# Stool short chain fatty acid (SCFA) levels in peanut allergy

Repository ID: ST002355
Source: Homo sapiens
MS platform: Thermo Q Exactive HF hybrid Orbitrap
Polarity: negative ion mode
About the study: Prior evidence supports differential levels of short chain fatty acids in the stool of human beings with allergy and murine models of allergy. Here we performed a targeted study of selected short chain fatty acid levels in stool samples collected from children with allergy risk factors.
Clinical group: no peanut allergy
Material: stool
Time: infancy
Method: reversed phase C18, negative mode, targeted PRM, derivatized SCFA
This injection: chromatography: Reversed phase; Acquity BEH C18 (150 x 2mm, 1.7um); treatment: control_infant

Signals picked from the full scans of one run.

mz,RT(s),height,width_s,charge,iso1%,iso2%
356.1121,528,1.5e4,2,-,-,-
449.0896,528,7.3e3,3,-,-,-
155.0455,528,5.6e3,24,-,-,-
419.1081,528,7.4e3,3,-,-,-
267.8734,529,2.3e4,4,-,-,-
174.9966,529,2.1e4,6,-,-,-
235.9905,529,1.5e4,6,-,-,-
199.8992,529,1.0e4,19,-,-,-
181.0159,529,1.0e4,6,-,-,-
243.0109,529,6.1e3,6,-,-,-
411.8556,529,7.0e3,44,-,-,-
348.0844,529,5.6e3,2,-,-,-
233.9667,529,6.6e3,3,-,-,-
207.9843,529,6.1e3,14,-,-,-
318.9528,529,5.8e3,27,-,-,-
210.9299,529,5.8e3,5,-,-,-
396.8846,529,5.5e3,3,-,-,-
494.7849,529,5.3e3,2,-,-,-
361.7769,529,5.4e3,3,-,-,-
300.9198,530,5.9e3,33,-,-,-
477.1911,530,2.5e4,3,1,24,-
491.0736,530,2.2e4,3,1,27,36
343.8677,530,1.3e4,33,-,-,-
250.8878,530,8.5e3,57,-,-,-
363.7745,530,7.6e3,3,-,-,-
366.9315,530,7.0e3,16,-,-,-
477.0788,530,1.8e4,3,-,-,-
347.1369,530,6.7e3,2,-,-,-
180.8129,530,6.0e3,9,-,-,-
183.9272,530,5.6e3,3,-,-,-
363.8895,531,6.3e3,8,-,-,-
174.9142,531,2.1e4,7,-,-,-
288.9151,531,6.4e3,4,-,-,-
180.9292,531,1.0e4,7,-,-,-
421.8432,531,6.0e3,20,-,-,-
227.1289,531,5.7e3,6,-,-,-
472.1597,531,3.3e4,3,1,28,-
339.9124,531,9.4e3,6,-,-,-
384.0959,532,1.4e4,2,-,-,-
369.9476,532,9.6e3,2,-,-,-
180.8126,532,5.6e3,2,-,-,-
164.0460,532,9.6e3,44,-,-,-
411.8945,533,1.1e4,58,-,-,-
188.9073,533,5.4e3,4,-,-,-
249.9195,533,7.2e3,37,-,-,-
328.8952,533,6.5e3,13,-,-,-
354.8963,533,5.8e3,13,-,-,-
262.9122,533,2.6e4,68,-,-,-
174.9960,533,2.0e4,2,-,-,-
235.9895,533,1.4e4,2,-,-,-
183.9694,533,6.7e3,8,-,-,-
215.0098,533,2.0e4,4,-,-,-
420.8605,533,5.8e3,13,-,-,-
168.9197,533,5.8e3,25,-,-,-
484.1599,533,5.4e3,2,-,-,-
254.9419,533,5.3e3,4,-,-,-
207.8366,534,2.8e4,59,-,-,-
261.8928,534,9.6e3,33,-,-,-
164.9282,534,2.6e4,22,1,14,-
296.8908,534,6.9e3,17,-,-,-
322.1415,534,2.5e4,3,-,-,-
377.2190,534,5.9e3,12,-,-,-
285.1258,535,1.2e4,2,-,-,-
360.9751,535,5.3e3,6,-,-,-
180.9307,535,6.6e3,2,-,-,-
205.8395,535,2.9e4,58,-,-,-
174.9966,535,2.1e4,6,-,-,-
400.9101,535,7.7e3,6,-,-,-
380.1372,535,7.4e3,2,-,-,-
172.8675,535,7.0e3,32,-,-,-
235.9905,536,1.5e4,5,-,-,-
294.9858,536,1.1e4,42,-,-,-
181.0158,536,9.9e3,7,-,-,-
177.9517,536,6.4e3,19,-,-,-
243.0112,536,6.0e3,21,-,-,-
240.9031,536,5.9e3,13,-,-,-
180.8125,536,5.6e3,5,-,-,-
196.9436,536,5.3e3,13,-,-,-
159.1020,536,1.3e4,13,-,-,-
464.1180,536,1.5e4,3,-,-,-
437.0992,536,1.3e4,3,-,-,-
264.0631,537,1.1e4,3,-,-,-
281.0033,537,8.5e3,25,-,-,-
495.8470,537,7.7e3,59,-,-,-
447.9102,537,6.0e3,5,-,-,-
366.8882,537,6.9e3,12,-,-,-
305.0989,537,6.8e3,5,-,-,-
429.8604,538,1.1e4,58,-,-,-
345.9024,538,2.6e4,62,-,-,-
237.1110,538,2.6e4,4,-,-,-
365.0036,538,1.5e4,3,-,-,-
392.8471,538,5.8e3,6,-,-,-
447.1280,538,2.7e4,4,-,-,-
364.0143,538,1.0e4,3,-,-,-
479.0256,538,1.0e4,3,-,-,-
380.1084,539,2.5e4,3,-,-,-
402.0904,539,2.0e4,4,-,-,-
411.0380,539,2.0e4,3,-,-,-
267.1126,539,1.9e4,3,-,-,-
265.8514,539,1.3e4,46,-,-,-
